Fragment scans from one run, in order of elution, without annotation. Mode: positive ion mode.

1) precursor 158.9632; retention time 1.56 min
**top [>60%]** 117.057 / 130.065
**high [25-60%]** 115.053 / 132.079
**mid [5-25%]** 103.053 / 105.068 / 116.049 / 118.060 / 128.047 / 130.044 / 131.068 / 133.081 / 142.065 / 143.070 / 146.096
**low [<5%]** 99.935 / 140.049 / 140.149 / 141.055 / 157.074

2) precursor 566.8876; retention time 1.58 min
**top [>60%]** 249.061
**high [25-60%]** 226.951 / 283.104
**mid [5-25%]** 129.102 / 158.964 / 175.036 / 185.131 / 204.060 / 250.066 / 251.141 / 298.117 / 303.099 / 362.130 / 365.145 / 385.032 / 430.134 / 564.233 / 565.189
**low [<5%]** 102.053 / 110.071 / 171.078 / 250.114 / 264.129 / 304.105 / 305.057 / 341.133 / 362.929 / 365.177

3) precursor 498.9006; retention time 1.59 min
**top [>60%]** 187.108 / 249.061 / 298.117
**mid [5-25%]** 120.080 / 129.101 / 133.058 / 148.061 / 155.082 / 158.964 / 188.073 / 188.110 / 189.087 / 199.072 / 201.124 / 203.105 / 204.060 / 217.085 / 226.951 / 227.079 / 230.115 / 244.125 / 250.064 / 264.132 / 269.113 / 299.119 / 303.097 / 495.186
**low [<5%]** 244.166

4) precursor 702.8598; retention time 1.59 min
**top [>60%]** 249.061
**mid [5-25%]** 175.035 / 187.107 / 204.062 / 226.952 / 244.129 / 250.066 / 264.132 / 298.115 / 441.295 / 442.300 / 475.136
**low [<5%]** 120.080 / 158.964 / 216.094 / 227.082 / 273.084 / 330.140 / 423.183 / 430.134 / 431.136 / 459.149 / 472.222 / 635.646 / 698.261 / 699.279 / 700.294 / 701.208

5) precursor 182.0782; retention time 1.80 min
**top [>60%]** 97.967
**high [25-60%]** 103.051 / 106.062 / 107.047 / 109.075 / 113.963 / 117.070 / 118.065 / 123.058 / 126.945 / 135.092
**mid [5-25%]** 95.057 / 95.971 / 97.982 / 99.967 / 100.929 / 109.039 / 114.975 / 115.053 / 116.972 / 118.943 / 121.076 / 134.095 / 137.072 / 139.089 / 148.111 / 166.827 / 168.066

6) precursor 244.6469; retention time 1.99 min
**top [>60%]** 197.128
**high [25-60%]** 120.080 / 147.112 / 225.123
**mid [5-25%]** 98.059 / 105.068 / 110.070 / 129.066 / 129.101 / 130.048 / 130.085 / 141.066 / 141.101 / 157.043 / 169.133 / 198.130 / 217.134 / 226.126 / 226.154
**low [<5%]** 101.106 / 106.072 / 113.070 / 114.090 / 115.085 / 121.084 / 122.096 / 154.074 / 173.038

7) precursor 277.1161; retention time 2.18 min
**top [>60%]** 120.080
**mid [5-25%]** 103.053 / 110.070 / 121.084 / 130.064 / 191.085 / 192.093 / 203.085 / 220.088 / 231.112
**low [<5%]** 105.068 / 186.091

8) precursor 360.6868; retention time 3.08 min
**top [>60%]** 110.070 / 116.070 / 129.101
**mid [5-25%]** 95.059 / 111.073 / 130.049 / 139.050 / 156.077 / 166.062 / 176.119 / 181.060 / 181.097 / 208.133 / 209.092 / 223.153 / 226.118 / 227.066 / 235.119 / 251.151 / 289.158
**low [<5%]** 102.054 / 117.073 / 130.105 / 201.122 / 207.148 / 209.057 / 234.123 / 253.132

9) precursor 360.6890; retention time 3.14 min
**top [>60%]** 110.070
**high [25-60%]** 116.070 / 129.101
**mid [5-25%]** 117.073 / 139.051 / 156.077 / 166.062 / 176.118 / 181.096 / 226.118 / 235.120 / 251.150 / 253.129 / 289.159
**low [<5%]** 95.059 / 102.053 / 111.073 / 120.079 / 132.101 / 141.103 / 207.149 / 209.056 / 209.091 / 223.156 / 227.067 / 355.163

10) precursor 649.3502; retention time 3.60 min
**top [>60%]** 640.839
**high [25-60%]** 641.341
**mid [5-25%]** 133.060 / 215.139 / 227.139 / 298.176 / 314.171 / 339.204 / 459.246 / 527.773 / 618.845 / 619.346 / 632.328 / 634.355 / 641.841 / 642.342 / 649.352
**low [<5%]** 101.070 / 199.143 / 489.760 / 528.274 / 574.809 / 610.332 / 619.847 / 632.830 / 647.323

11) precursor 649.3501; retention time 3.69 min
**top [>60%]** 640.839 / 641.340
**high [25-60%]** 649.352
**mid [5-25%]** 227.139 / 298.176 / 314.171 / 618.844 / 619.345 / 632.328 / 641.841 / 642.342
**low [<5%]** 133.060 / 199.144 / 527.773 / 574.813 / 610.332 / 619.847 / 632.828

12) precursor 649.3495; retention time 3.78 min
**top [>60%]** 640.839 / 641.340
**high [25-60%]** 649.351
**mid [5-25%]** 227.139 / 298.176 / 314.171 / 618.844 / 619.345 / 632.327 / 641.841 / 642.342
**low [<5%]** 133.060 / 199.144 / 525.279 / 527.774 / 574.813 / 619.846 / 632.828 / 634.355

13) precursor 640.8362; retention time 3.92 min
**top [>60%]** 327.167
**high [25-60%]** 212.102
**mid [5-25%]** 184.109 / 213.106 / 213.121 / 217.118 / 230.114 / 244.130 / 328.169 / 341.181 / 523.754 / 527.246 / 633.830 / 637.291
**low [<5%]** 102.054 / 133.060 / 211.143 / 229.117 / 247.129 / 310.142 / 314.172 / 316.151 / 413.201 / 524.256 / 625.285 / 634.334 / 634.836 / 636.289

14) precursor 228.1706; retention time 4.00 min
**top [>60%]** 181.076
**high [25-60%]** 154.065 / 199.087
**mid [5-25%]** 110.070 / 116.070 / 120.080 / 127.052 / 129.102 / 130.065 / 155.062 / 179.059 / 182.078 / 200.088
**low [<5%]** 103.051 / 111.090 / 112.087 / 115.053 / 117.058 / 125.072 / 153.061 / 183.094 / 183.146 / 209.071

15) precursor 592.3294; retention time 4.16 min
**top [>60%]** 583.818
**high [25-60%]** 584.319
**mid [5-25%]** 227.139 / 298.176 / 365.229 / 365.731 / 470.751 / 561.823 / 562.323 / 584.821 / 585.322 / 592.330
**low [<5%]** 199.144 / 588.331

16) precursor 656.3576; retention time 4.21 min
**top [>60%]** 314.171 / 652.366
**high [25-60%]** 653.368
**mid [5-25%]** 217.118 / 226.119 / 244.129 / 315.174 / 322.177 / 339.204 / 427.255 / 553.333 / 634.355 / 635.356 / 647.848 / 648.346 / 654.369
**low [<5%]** 208.109 / 211.144 / 316.176 / 321.192 / 419.228 / 436.255 / 636.351 / 656.362

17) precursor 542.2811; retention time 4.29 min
**top [>60%]** 233.128 / 261.124
**high [25-60%]** 116.070 / 157.097 / 185.092 / 376.186
**mid [5-25%]** 129.101 / 136.075 / 143.117 / 158.099 / 171.112 / 183.150 / 199.108 / 211.143 / 213.123 / 215.139 / 227.103 / 229.155 / 230.115 / 234.131 / 244.130 / 262.126 / 268.166 / 279.135 / 358.197 / 377.189 / 455.250 / 542.283

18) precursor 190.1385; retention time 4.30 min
**top [>60%]** 120.080
**high [25-60%]** 103.054 / 105.068
**mid [5-25%]** 97.101 / 100.074 / 101.939 / 104.055 / 107.047 / 112.988 / 117.936 / 118.063 / 121.078 / 125.071 / 126.105 / 128.071 / 128.936 / 130.065 / 131.055 / 135.043 / 144.043 / 144.081 / 144.110 / 146.059 / 161.115 / 164.107 / 166.065 / 182.051 / 187.122

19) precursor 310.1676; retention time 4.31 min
**top [>60%]** 104.052 / 244.165
**high [25-60%]** 147.112 / 217.133
**mid [5-25%]** 120.080 / 129.101 / 130.085 / 226.155 / 245.129 / 245.149 / 245.168 / 286.165
**low [<5%]** 101.106 / 105.054 / 106.048 / 218.137 / 300.170

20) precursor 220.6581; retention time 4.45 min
**top [>60%]** 130.086 / 191.084
**high [25-60%]** 177.140 / 178.159 / 192.093
**mid [5-25%]** 105.069 / 106.063 / 108.065 / 109.075 / 111.091 / 112.085 / 120.081 / 127.112 / 130.062 / 132.044 / 134.066 / 143.070 / 151.102 / 155.074 / 157.073 / 158.060 / 165.054 / 175.088 / 183.095 / 193.097 / 195.150 / 203.083 / 216.111

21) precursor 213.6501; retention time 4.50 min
**top [>60%]** 211.144
**high [25-60%]** 98.059
**mid [5-25%]** 114.090 / 138.127 / 154.073 / 155.154 / 183.149 / 212.147
**low [<5%]** 127.085

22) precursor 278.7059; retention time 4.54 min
**top [>60%]** 120.080 / 220.088
**high [25-60%]** 192.094 / 205.102
**mid [5-25%]** 105.068 / 110.072 / 116.070 / 122.095 / 129.102 / 130.066 / 131.049 / 166.087 / 172.114 / 183.150 / 193.099 / 201.066 / 203.085 / 221.091 / 235.111 / 275.136
**low [<5%]** 103.053 / 121.083 / 136.075 / 190.078 / 191.086 / 204.092 / 229.135 / 257.127

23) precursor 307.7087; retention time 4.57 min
**top [>60%]** 114.090 / 142.086 / 174.055
**high [25-60%]** 116.069 / 185.165 / 188.175 / 213.160
**mid [5-25%]** 104.052 / 110.070 / 112.087 / 120.080 / 128.070 / 129.101 / 132.044 / 143.088 / 146.059 / 163.103 / 169.133 / 171.149 / 175.057 / 183.147 / 188.072 / 197.128 / 199.143 / 226.156 / 256.142 / 287.245 / 307.707

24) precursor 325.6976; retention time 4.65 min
**top [>60%]** 173.081 / 217.107
**high [25-60%]** 111.043 / 128.106 / 155.070
**mid [5-25%]** 101.059 / 116.070 / 120.080 / 159.092 / 174.084 / 185.129 / 199.097 / 213.123 / 218.111 / 261.133
**low [<5%]** 118.086 / 129.054 / 129.102 / 130.064 / 156.073 / 157.133 / 170.061 / 188.070 / 195.113 / 237.830 / 244.130 / 265.153

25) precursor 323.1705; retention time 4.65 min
**top [>60%]** 111.043 / 155.070 / 173.081
**high [25-60%]** 217.107
**mid [5-25%]** 101.059 / 112.047 / 113.058 / 116.070 / 120.080 / 127.075 / 129.054 / 129.101 / 130.065 / 132.081 / 156.073 / 159.091 / 170.060 / 174.084 / 183.149 / 199.097 / 218.111
**low [<5%]** 114.093 / 144.079 / 158.058 / 188.071 / 211.143 / 244.127 / 261.135

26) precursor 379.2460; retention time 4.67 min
**top [>60%]** 379.245
**high [25-60%]** 286.206
**mid [5-25%]** 159.092 / 188.071 / 286.707
**low [<5%]** 112.086 / 115.086 / 126.102 / 130.064 / 140.081 / 205.097 / 221.158 / 230.165 / 239.187 / 253.166 / 256.213 / 263.203 / 277.693 / 283.224 / 284.208 / 287.208 / 288.203 / 301.235 / 349.721 / 362.219 / 370.732

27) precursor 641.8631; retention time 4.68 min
**top [>60%]** 633.351 / 633.852
**mid [5-25%]** 227.139 / 298.176 / 611.356 / 611.858 / 624.839 / 634.354 / 634.855 / 641.864
**low [<5%]** 133.060 / 567.325 / 612.360 / 625.340

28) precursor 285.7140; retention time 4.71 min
**top [>60%]** 110.070 / 116.070
**high [25-60%]** 130.064 / 223.155 / 251.150
**mid [5-25%]** 120.080 / 159.091 / 178.133 / 183.148 / 188.070 / 221.091 / 224.157 / 229.087 / 239.150 / 285.714
**low [<5%]** 111.071 / 117.072 / 126.101 / 131.068 / 138.065 / 146.059 / 179.138 / 193.096 / 205.096 / 206.128 / 230.095 / 237.830 / 252.089

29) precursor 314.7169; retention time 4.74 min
**top [>60%]** 114.090 / 142.085
**high [25-60%]** 188.176 / 213.160
**mid [5-25%]** 115.093 / 143.089 / 150.129 / 171.149 / 185.165 / 196.133 / 214.163 / 220.168 / 227.175 / 301.260

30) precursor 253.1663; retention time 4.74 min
**top [>60%]** 130.064 / 159.092 / 188.071 / 237.831
**high [25-60%]** 112.086 / 115.086 / 126.102 / 146.059 / 170.060 / 188.150 / 221.159 / 238.165
**mid [5-25%]** 97.075 / 114.101 / 118.064 / 130.097 / 131.068 / 132.080 / 140.081 / 142.065 / 144.080 / 154.097 / 160.095 / 189.074 / 205.097 / 225.170 / 239.187 / 253.166

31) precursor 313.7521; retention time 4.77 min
**top [>60%]** 114.090 / 142.086
**high [25-60%]** 188.176 / 213.160
**mid [5-25%]** 115.094 / 143.089 / 150.129 / 171.149 / 185.165 / 196.133 / 214.163 / 220.168 / 227.175 / 301.260 / 313.752

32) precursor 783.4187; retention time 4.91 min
**top [>60%]** 555.313
**high [25-60%]** 556.316
**mid [5-25%]** 195.113 / 200.139 / 228.134 / 248.124 / 308.197 / 409.244 / 458.261 / 557.317 / 783.429
**low [<5%]** 126.054 / 147.076 / 183.149 / 211.145 / 312.192 / 325.187 / 537.303

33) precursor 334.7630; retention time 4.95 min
**top [>60%]** 114.090 / 142.086
**high [25-60%]** 185.165 / 213.161 / 326.245
**mid [5-25%]** 115.094 / 143.089 / 214.164 / 230.197 / 327.249 / 334.763
**low [<5%]** 100.074 / 131.128 / 186.168

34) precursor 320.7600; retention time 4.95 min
**top [>60%]** 114.090 / 142.086
**high [25-60%]** 202.191 / 213.160
**mid [5-25%]** 103.122 / 115.094 / 143.089 / 150.129 / 185.165 / 196.134 / 214.163 / 227.175 / 315.275 / 320.760
**low [<5%]** 203.195 / 220.168

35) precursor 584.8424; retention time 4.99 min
**top [>60%]** 211.144 / 263.150 / 326.208 / 473.287 / 576.331
**high [25-60%]** 116.070 / 183.149 / 229.155 / 576.833
**mid [5-25%]** 122.070 / 197.129 / 212.147 / 227.138 / 235.155 / 264.154 / 266.151 / 298.177 / 326.172 / 327.210 / 334.764 / 360.201 / 439.292 / 445.293 / 474.291 / 554.336 / 554.836 / 577.333 / 584.844

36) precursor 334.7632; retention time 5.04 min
**top [>60%]** 114.090 / 142.086
**high [25-60%]** 185.165 / 213.161 / 326.245
**mid [5-25%]** 115.094 / 131.128 / 143.089 / 214.165 / 230.198 / 327.249 / 334.763
**low [<5%]** 100.074 / 116.069 / 120.080 / 128.071 / 186.168 / 188.176 / 196.134 / 201.124 / 229.154

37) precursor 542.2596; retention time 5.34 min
**top [>60%]** 215.139 / 229.154
**high [25-60%]** 116.070 / 183.150 / 211.144 / 235.107 / 425.273
**mid [5-25%]** 110.071 / 120.079 / 126.054 / 129.100 / 133.059 / 136.075 / 159.092 / 169.134 / 183.112 / 187.108 / 197.129 / 200.139 / 212.149 / 217.133 / 230.112 / 230.157 / 265.153 / 308.196 / 326.208 / 328.223 / 426.279

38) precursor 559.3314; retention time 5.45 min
**top [>60%]** 360.191
**high [25-60%]** 229.155 / 235.107 / 263.139
**mid [5-25%]** 116.069 / 126.054 / 171.149 / 199.144 / 230.158 / 236.110 / 264.143 / 283.112 / 311.107 / 326.209 / 327.210 / 361.195
**low [<5%]** 98.059 / 183.148 / 195.113 / 213.123 / 263.103 / 312.111 / 539.256

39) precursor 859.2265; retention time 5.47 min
**top [>60%]** 136.061 / 348.070
**mid [5-25%]** 349.073 / 540.034 / 859.228
**low [<5%]** 137.063 / 410.026

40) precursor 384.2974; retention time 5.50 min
**top [>60%]** 185.165 / 213.160 / 244.129 / 326.243
**high [25-60%]** 114.091 / 116.070 / 142.085 / 147.075 / 229.098 / 371.722
**mid [5-25%]** 98.059 / 110.070 / 120.079 / 126.054 / 130.050 / 130.064 / 134.026 / 146.095 / 169.134 / 183.148 / 184.076 / 192.103 / 211.144 / 229.155 / 230.197 / 245.131 / 310.212 / 378.730

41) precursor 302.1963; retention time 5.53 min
**top [>60%]** 110.070 / 116.069 / 120.079 / 136.087 / 244.111
**high [25-60%]** 95.060 / 103.052 / 105.068 / 107.058 / 115.054 / 118.064 / 130.065 / 144.079 / 146.060 / 146.096 / 159.092 / 174.054 / 188.069 / 192.105 / 230.096 / 290.118
**mid [5-25%]** 106.072 / 117.055 / 117.071 / 131.067 / 132.078 / 133.073 / 143.073

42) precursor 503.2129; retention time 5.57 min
**top [>60%]** 229.097
**high [25-60%]** 184.076
**mid [5-25%]** 116.070 / 120.080 / 130.065 / 159.092 / 183.092 / 185.078 / 188.070 / 229.155 / 230.111 / 231.113 / 328.165 / 362.150 / 503.214
**low [<5%]** 136.075 / 148.059 / 155.081 / 183.148 / 199.108 / 213.087 / 243.078 / 257.093 / 283.145 / 337.222

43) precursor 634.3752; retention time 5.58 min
**top [>60%]** 244.129
**high [25-60%]** 229.155 / 326.207 / 360.192 / 625.864
**mid [5-25%]** 116.069 / 147.076 / 155.081 / 184.076 / 211.143 / 245.131 / 246.133 / 298.175 / 312.191 / 327.208 / 337.222 / 358.139 / 361.196 / 365.218 / 530.296 / 603.870 / 609.339 / 610.341 / 618.349 / 626.364 / 632.257 / 634.374
**low [<5%]** 630.364

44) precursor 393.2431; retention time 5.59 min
**top [>60%]** 393.243
**mid [5-25%]** 116.070 / 159.091 / 188.071 / 229.156 / 300.203 / 300.705
**low [<5%]** 104.052 / 112.084 / 120.081 / 129.100 / 142.084 / 147.112 / 149.021 / 183.114 / 183.151 / 185.166 / 205.098 / 213.160 / 235.153 / 244.163 / 277.199 / 284.207 / 299.212 / 308.195 / 309.145 / 326.242 / 364.661

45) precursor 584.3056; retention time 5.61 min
**top [>60%]** 229.155 / 244.129
**high [25-60%]** 360.192
**mid [5-25%]** 116.070 / 120.079 / 147.076 / 155.080 / 211.142 / 212.102 / 215.140 / 217.133 / 227.102 / 230.159 / 245.132 / 331.176 / 332.180 / 359.172 / 530.298 / 584.304
**low [<5%]** 115.086 / 127.086 / 213.123 / 230.113 / 263.140 / 326.206 / 365.220 / 376.224 / 512.287

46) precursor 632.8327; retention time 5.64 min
**top [>60%]** 244.129
**high [25-60%]** 360.191
**mid [5-25%]** 116.070 / 147.076 / 229.155 / 245.131 / 263.140 / 326.207 / 337.221 / 361.195 / 365.217 / 530.296 / 609.339 / 629.366 / 630.367 / 632.831
**low [<5%]** 183.150 / 213.123 / 217.132 / 227.103 / 230.113 / 246.133 / 610.342 / 618.345

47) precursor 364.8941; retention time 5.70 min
**top [>60%]** 173.081 / 217.107
**mid [5-25%]** 111.043 / 129.054 / 129.101 / 155.070 / 174.084 / 187.144 / 218.110 / 235.118 / 345.154
**low [<5%]** 101.059 / 116.070 / 120.080

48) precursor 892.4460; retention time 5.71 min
**top [>60%]** 229.155 / 530.297
**mid [5-25%]** 127.086 / 155.081 / 230.157 / 302.150 / 326.207 / 376.221 / 531.300
**low [<5%]** 120.080 / 340.161 / 348.071 / 453.244 / 532.302 / 566.328

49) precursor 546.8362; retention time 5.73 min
**top [>60%]** 351.203 / 546.837
**high [25-60%]** 116.069 / 187.144 / 229.155 / 230.113 / 379.198
**mid [5-25%]** 102.052 / 120.079 / 136.074 / 147.076 / 147.111 / 148.061 / 173.091 / 183.149 / 213.125 / 215.140 / 217.109 / 217.133 / 244.128 / 263.139 / 266.113 / 267.133 / 352.206 / 360.193 / 365.213 / 544.273 / 545.259

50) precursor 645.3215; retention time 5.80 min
**top [>60%]** 229.155
**high [25-60%]** 217.133
**mid [5-25%]** 115.086 / 183.149 / 230.157 / 245.130 / 270.109 / 389.182 / 417.176 / 418.181 / 425.190 / 645.325
**low [<5%]** 110.070 / 120.080 / 155.080 / 211.144 / 224.104 / 242.112 / 244.129 / 252.100 / 263.139 / 390.183 / 473.281 / 486.232 / 514.234

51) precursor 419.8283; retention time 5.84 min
**top [>60%]** 250.144
**high [25-60%]** 232.133 / 407.181
**mid [5-25%]** 176.056 / 215.107 / 233.117 / 274.071 / 326.244 / 390.154 / 408.165
**low [<5%]** 149.059 / 158.045 / 159.044 / 175.071 / 176.068 / 348.144 / 372.144

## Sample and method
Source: Photorhabdus or Xenorhabdus
Instrument: impact
Preparation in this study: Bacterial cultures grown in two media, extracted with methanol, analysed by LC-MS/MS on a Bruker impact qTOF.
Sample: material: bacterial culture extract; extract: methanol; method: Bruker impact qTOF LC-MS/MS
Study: PhotoXeno Thai screen
